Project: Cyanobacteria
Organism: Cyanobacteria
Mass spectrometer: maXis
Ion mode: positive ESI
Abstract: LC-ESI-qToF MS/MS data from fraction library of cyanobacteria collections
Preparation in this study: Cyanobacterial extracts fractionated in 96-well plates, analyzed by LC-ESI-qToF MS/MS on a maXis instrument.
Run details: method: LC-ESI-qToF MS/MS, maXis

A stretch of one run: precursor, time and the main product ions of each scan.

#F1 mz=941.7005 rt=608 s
strong (>30%): 226.949 294.948 430.915 466.532 937.699
medium (5-30%): 227.957 265.147 385.179 397.234 400.819 450.334 551.298 606.464 685.424 754.730 756.760 768.801 770.839 837.248 872.116 938.699 938.998

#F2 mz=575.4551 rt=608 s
strong (>30%): 184.894 200.950 214.151 226.952 235.131 243.118 243.941 256.920 288.925 302.164 343.130 362.917 371.162 391.842 397.198 400.847 442.861 449.372 571.870 572.351 573.421 573.529

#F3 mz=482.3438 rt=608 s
strong (>30%): 480.548
medium (5-30%): 162.945 226.940 235.127 264.972 268.951 371.156 414.265 438.146 452.092 480.237 480.379

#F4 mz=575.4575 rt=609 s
strong (>30%): 111.045 171.068 185.107 185.134 188.067 226.955 235.127 268.309 298.175 371.157 374.886 389.263 439.140 449.293 510.840 513.452 545.295 568.051 571.867 572.462 573.408 573.452

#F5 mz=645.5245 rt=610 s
strong (>30%): 175.953 220.939 226.953 244.902 276.162 305.205 306.895 311.322 355.236 371.160 442.858 501.216 507.131 575.793 576.395 584.151 642.396 642.432 642.684 642.926 642.972 643.420

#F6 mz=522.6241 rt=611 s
strong (>30%): 135.049 184.890 188.102 270.312 271.289 298.346 320.862 321.651 321.869 388.849 405.087 434.073 448.510 456.826 467.361 480.958 481.284 482.290 487.820 507.234 520.576 520.795

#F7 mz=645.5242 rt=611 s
strong (>30%): 128.957 158.961 226.949 230.928 234.803 262.883 303.097 306.899 311.255 314.842 362.934 394.849 425.020 430.909 435.164 463.206 510.848 559.902 577.350 609.009 642.425 642.916

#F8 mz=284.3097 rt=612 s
strong (>30%): 191.196 192.884 207.027 211.228 214.987 218.932 252.280 261.912

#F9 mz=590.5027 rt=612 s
strong (>30%): 184.888 270.242 368.314 588.465
medium (5-30%): 174.023 226.954 235.102 272.244 288.917 320.862 338.170 381.293 388.844 412.891 449.475 456.842 544.778 552.066 565.727 587.543 588.557 588.635

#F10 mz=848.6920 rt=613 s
strong (>30%): 133.087 158.965 161.095 226.951 227.956 238.909 242.925 247.211 260.886 275.238 308.903 310.924 312.913 360.328 362.918 418.376 442.868 443.886 622.984 641.834 646.815 831.611

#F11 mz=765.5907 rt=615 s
strong (>30%): 227.056 499.121 763.876
medium (5-30%): 170.168 199.186 214.216 233.226 261.839 363.094 378.113 400.149 431.106 567.148 635.163 699.285 718.596 739.534 761.960 762.650 762.940 763.378 765.586

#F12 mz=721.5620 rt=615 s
strong (>30%): 227.056 227.232 363.092 717.908 719.835
medium (5-30%): 139.138 142.124 214.210 250.984 252.994 258.257 263.239 265.044 333.085 348.330 376.964 464.923 583.579 600.407 685.738 687.775 710.271

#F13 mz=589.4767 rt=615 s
strong (>30%): 321.362 457.042 556.645 587.702 587.819
medium (5-30%): 180.198 183.203 184.967 199.185 200.199 206.200 215.187 237.928 244.061 252.997 337.307 389.033 437.096 521.398 555.598 568.299 580.827

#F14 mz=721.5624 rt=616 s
strong (>30%): 136.149 159.035 227.053 243.229 347.320 380.073 717.908 719.834
medium (5-30%): 127.088 243.039 262.222 431.794 508.815 509.824 634.575 685.750 687.623 711.873 718.891 719.145

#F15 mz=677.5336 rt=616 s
strong (>30%): 186.170 199.185 458.047 479.475 591.650 660.372 675.783
medium (5-30%): 142.129 201.042 215.190 227.053 227.237 254.296 287.279 303.281 405.333 443.069 496.805 499.128 552.641 609.571 613.257

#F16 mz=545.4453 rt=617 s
strong (>30%): 188.185 214.219 214.251 227.053 235.235 243.042 252.993 260.208 293.271 321.005 414.051 417.447 430.946 474.507 481.487 505.364 512.075 512.598 543.640 543.708
medium (5-30%): 364.046 458.051

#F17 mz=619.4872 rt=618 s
strong (>30%): 159.017 183.143 188.113 226.998 288.757 289.969 319.366 320.936 338.417 346.941 416.951 422.336 423.318 423.470 424.888 444.891 493.425 538.932 555.073 568.886 616.599 617.556

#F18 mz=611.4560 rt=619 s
strong (>30%): 149.093 158.964 166.097 191.139 194.152 226.951 252.882 268.958 282.313 284.303 286.306 295.158 330.234 475.948 479.123 566.462 576.896 582.430 589.399 608.925 609.448 609.877

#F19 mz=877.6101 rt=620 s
strong (>30%): 809.579 810.585
medium (5-30%): 199.171 200.951 226.951 231.053 291.230 292.242 301.168 306.895 321.230 379.304 429.925 473.979 608.941 744.845 746.878 774.421 809.720 810.205 811.584 871.304

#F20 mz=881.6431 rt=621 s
strong (>30%): 159.000 199.217 200.999 218.947 227.001 266.001 336.913 378.983 388.934 431.013 448.980 463.136 464.430 592.940 636.009 674.907 676.128 745.802 809.759 810.754 813.758 815.666

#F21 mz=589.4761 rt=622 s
strong (>30%): 366.381 587.570 587.680
medium (5-30%): 111.070 159.007 171.105 183.078 199.140 200.136 227.004 270.304 344.327 352.966 367.389 377.299 383.038 428.764 451.090 456.944 463.405 507.303 554.005

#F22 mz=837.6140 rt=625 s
strong (>30%): 226.950 294.938 566.891 702.867 704.616 765.550
medium (5-30%): 83.052 141.086 199.163 236.926 291.205 362.926 383.277 430.914 434.822 567.894 634.825 634.869 698.833 705.621 706.632 766.559

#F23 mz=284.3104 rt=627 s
strong (>30%): 98.104 115.960 121.099 139.996 167.951 187.080 205.079 210.890 215.028 219.029 242.888 266.278 268.285

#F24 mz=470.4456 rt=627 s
strong (>30%): 270.243
medium (5-30%): 227.204 271.246 272.248 288.251 467.544 468.299
weak (<5%): 116.959 162.853 186.238 215.925 226.216 228.212 265.953 289.261 298.277 299.278 452.414 454.411 467.318 467.813 468.524

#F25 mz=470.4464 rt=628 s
strong (>30%): 270.243
medium (5-30%): 271.246 288.254 298.273
weak (<5%): 45.955 184.177 200.952 226.215 227.202 227.245 242.216 243.214 269.924 271.156 272.248 287.931 289.255 299.275 385.229 467.281 467.539 468.538

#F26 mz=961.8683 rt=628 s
strong (>30%): 492.404 493.405
medium (5-30%): 270.243 271.249 494.405 494.563
weak (<5%): 124.904 158.961 175.911 216.929 226.951 270.713 272.248 292.227 298.271 323.792 376.951 430.986 495.409 495.570 498.912 760.733

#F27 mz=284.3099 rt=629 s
strong (>30%): 200.869 217.885 261.894 263.887 265.252

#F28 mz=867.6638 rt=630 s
strong (>30%): 158.963 158.986 224.965 226.951 242.930 252.875 287.148 320.866 322.867 362.922 388.859 430.910 457.829 466.543 492.400 525.829 566.885 578.851 594.899 660.777 864.689 865.615

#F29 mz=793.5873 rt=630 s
strong (>30%): 130.164 158.964 226.952 229.111 252.870 270.247 320.868 325.222 362.927 388.854 459.880 482.759 492.392 498.892 526.823 536.597 590.814 634.875 660.878 728.442 757.529 791.570

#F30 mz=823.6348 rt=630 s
strong (>30%): 129.987 140.925 191.116 218.852 226.952 320.232 336.935 346.136 415.110 419.977 468.798 492.392 493.400 495.581 524.835 565.472 749.761 757.020 758.548 795.493 821.406 821.611

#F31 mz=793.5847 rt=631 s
strong (>30%): 226.951 320.862 326.889 362.924 372.900 386.858 387.222 388.848 440.283 441.286 482.765 493.393 536.570 537.071 593.819 625.873 694.668 719.867 722.522 728.794 735.547 790.723

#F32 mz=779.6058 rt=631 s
strong (>30%): 158.964 174.940 226.951 260.883 309.183 352.794 354.897 430.803 439.144 453.165 465.211 501.151 507.129 509.866 510.853 540.892 587.288 702.847 705.482 747.424 776.868 777.548

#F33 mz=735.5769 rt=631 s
strong (>30%): 226.950 362.930 430.914 733.526
medium (5-30%): 68.946 158.962 174.126 270.241 294.940 320.865 321.868 335.070 336.931 343.220 369.259 377.788 404.975 414.298 426.752 460.911 699.507 719.440

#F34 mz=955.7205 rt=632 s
strong (>30%): 158.965 214.176 222.794 226.951 242.924 308.882 353.912 356.906 362.921 430.913 482.564 492.406 498.895 512.850 537.390 583.951 604.923 805.785 812.781 930.682 953.651 953.709

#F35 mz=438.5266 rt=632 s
strong (>30%): 133.084 205.053 226.950 236.896 253.872 279.155 320.983 321.857 345.843 348.111 358.773 362.328 371.165 373.165 406.727 429.498 436.359

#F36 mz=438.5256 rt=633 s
strong (>30%): 158.965 164.031 184.885 210.067 220.930 226.951 301.174 327.224 371.167 373.966 416.823 417.408 422.791 436.023

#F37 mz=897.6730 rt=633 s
strong (>30%): 135.047 158.969 218.912 226.951 233.184 286.309 338.969 362.940 400.910 430.908 510.803 524.297 558.542 650.729 692.841 692.903 696.844 760.633 784.638 833.565 895.632 895.772

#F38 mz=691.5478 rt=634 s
strong (>30%): 120.087 157.097 218.117 226.950 263.128 265.911 284.816 294.942 336.917 352.907 353.799 362.923 406.896 407.667 420.891 422.885 432.871 503.972 514.875 557.894 611.944 689.504

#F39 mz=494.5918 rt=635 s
strong (>30%): 492.401
medium (5-30%): 214.179 226.950 270.241 362.926
weak (<5%): 158.967 177.109 199.183 215.184 226.215 240.144 242.208 242.283 270.315 271.240 294.939 298.277 353.264 453.777 471.791 492.343 492.554

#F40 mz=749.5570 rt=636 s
strong (>30%): 226.951 709.382 710.383 711.378 746.834 747.832
medium (5-30%): 216.919 242.921 272.732 315.181 362.921 409.327 411.020 510.855 542.763 678.499 683.422 685.598 709.552 712.389 744.424 746.516

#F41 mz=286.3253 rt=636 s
strong (>30%): 284.294
medium (5-30%): 115.964 176.140 212.876 214.147 221.027 266.281 268.303 269.312

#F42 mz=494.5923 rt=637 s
strong (>30%): 492.402
medium (5-30%): 158.966 226.950 227.128 270.242 271.244 327.306 362.925
weak (<5%): 75.979 242.208 242.287 288.919 294.937 298.274 326.307 378.829 425.142 430.907 439.344 489.818 492.008 492.977

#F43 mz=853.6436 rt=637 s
strong (>30%): 158.963 165.095 170.155 200.942 226.949 228.952 239.907 252.884 256.963 272.200 310.934 330.844 439.520 442.876 592.837 646.823 716.950 718.645 787.816 805.655 823.539 851.596

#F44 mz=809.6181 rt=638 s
strong (>30%): 146.116 226.950 268.970 524.830
medium (5-30%): 186.009 200.959 204.985 261.201 272.999 301.219 350.868 375.206 402.795 413.109 413.267 438.491 496.339 504.744 536.893 540.791 556.860 676.760

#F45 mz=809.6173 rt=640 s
strong (>30%): 226.951 805.627
medium (5-30%): 135.000 146.114 151.148 216.096 219.990 264.931 275.123 326.928 347.257 352.838 472.938 538.344 550.355 556.942 605.721 672.798 672.865 722.923 760.712 770.878

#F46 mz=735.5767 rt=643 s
strong (>30%): 158.929 158.964 185.945 214.894 226.951 242.929 315.218 320.219 335.217 362.926 364.929 430.916 453.871 492.381 576.438 596.742 663.493 669.957 712.188 732.833 733.540 733.777

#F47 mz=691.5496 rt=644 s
strong (>30%): 111.042 158.962 171.062 218.920 226.951 230.924 232.091 265.953 281.154 287.135 306.892 338.914 352.815 408.314 466.548 554.772 557.978 558.870 583.976 594.593 599.494 611.938

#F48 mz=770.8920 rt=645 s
strong (>30%): 226.952 430.914 498.901 566.882 767.561
medium (5-30%): 133.086 158.963 226.879 227.957 247.217 263.154 264.897 292.936 303.898 310.939 335.249 362.923 448.801 499.895 553.741 567.892 704.609

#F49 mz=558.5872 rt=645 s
strong (>30%): 142.059 158.962 226.948 243.937 286.306 287.148 312.878 317.698 334.164 336.832 351.017 352.805 352.894 354.789 369.225 419.280 420.884 421.912 430.919 494.727 554.856 556.378

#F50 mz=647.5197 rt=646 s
strong (>30%): 127.039 142.059 155.071 170.093 171.062 184.889 200.102 226.950 259.110 290.137 294.935 362.920 369.083 375.912 407.205 451.554 525.596 569.553 609.531 611.433 611.916 645.474

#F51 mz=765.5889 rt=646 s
strong (>30%): 226.950 362.922 498.895
medium (5-30%): 158.961 161.090 171.104 200.953 220.930 265.960 288.918 292.187 294.929 357.139 376.969 490.870 566.886 634.866 694.931 719.981 724.992 761.780 763.529

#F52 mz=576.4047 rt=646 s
strong (>30%): 226.954 227.212 227.953 310.921 323.710 420.850 441.303 442.868 540.921 551.716 573.408 574.397
medium (5-30%): 232.904 238.906 305.165 306.882 430.903 460.874 464.534 540.851 551.379 573.886

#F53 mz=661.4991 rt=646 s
strong (>30%): 158.962 226.953 233.272 250.917 252.873 253.876 268.846 270.241 298.273 302.948 320.864 343.162 391.373 456.837 458.839 474.321 535.321 592.814 616.485 623.024 658.467 659.498

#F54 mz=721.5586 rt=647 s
strong (>30%): 122.981 175.959 181.090 215.090 223.136 226.950 268.941 276.043 375.192 447.904 508.580 564.745 634.877 657.989 683.841 685.435 686.465 703.882 718.818 719.022 719.450 719.475

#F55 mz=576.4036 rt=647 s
strong (>30%): 113.137 158.963 226.951 238.904 252.874 261.048 269.954 293.257 371.155 374.933 430.922 456.767 507.127 508.158 514.295 527.054 573.400 573.451 573.887 574.348 574.476 574.897

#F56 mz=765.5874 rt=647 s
strong (>30%): 158.963 226.953 362.927 430.915 498.895 566.879
medium (5-30%): 127.037 135.117 216.929 227.948 329.847 424.898 453.210 465.222 489.110 511.884 550.750 551.769 628.921 629.115 702.869 763.530

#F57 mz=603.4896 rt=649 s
strong (>30%): 111.045 155.072 158.961 171.070 174.936 186.089 199.091 205.978 226.952 318.871 328.783 368.779 406.220 447.914 463.305 463.366 477.316 498.969 506.563 583.479 599.931 600.389

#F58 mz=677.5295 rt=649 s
strong (>30%): 158.961 174.934 199.090 200.950 226.949 227.123 243.943 256.089 308.892 378.890 404.817 431.347 472.896 538.778 540.898 563.371 564.094 577.376 595.183 640.947 641.449 675.466

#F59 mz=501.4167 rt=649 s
strong (>30%): 158.964 226.952
medium (5-30%): 127.037 184.887 185.889 227.965 250.883 252.888 254.032 263.119 296.871 322.867 333.167 362.928 364.932 376.249 388.847 400.290 475.381 496.807 498.322 499.356

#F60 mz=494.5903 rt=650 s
strong (>30%): 226.951 492.403
medium (5-30%): 158.965 184.890 226.221 226.281 232.134 239.151 240.265 257.977 268.955 270.241 270.317 294.936 327.932 356.904 362.925 430.912 452.906 457.131 460.283 492.556

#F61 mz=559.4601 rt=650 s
strong (>30%): 127.032 158.966 216.927 226.942 242.923 280.225 293.134 333.176 352.897 357.032 407.063 419.286 442.310 449.335 457.351 492.400 501.489 518.284 524.395 555.947 557.399 557.447

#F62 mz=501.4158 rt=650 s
strong (>30%): 226.951
medium (5-30%): 59.077 127.145 158.965 186.888 188.835 197.094 227.953 228.955 265.961 294.943 320.863 354.319 362.926 371.172 380.934 388.846 430.912 437.185 483.004 499.263 499.358

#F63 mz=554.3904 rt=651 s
strong (>30%): 121.067 220.050 226.953 230.153 246.137 362.941 472.911 551.639 551.840 552.317 552.378 552.612
medium (5-30%): 256.299 268.903 282.313 337.956 348.191 356.716 427.833 430.938 524.404 535.591
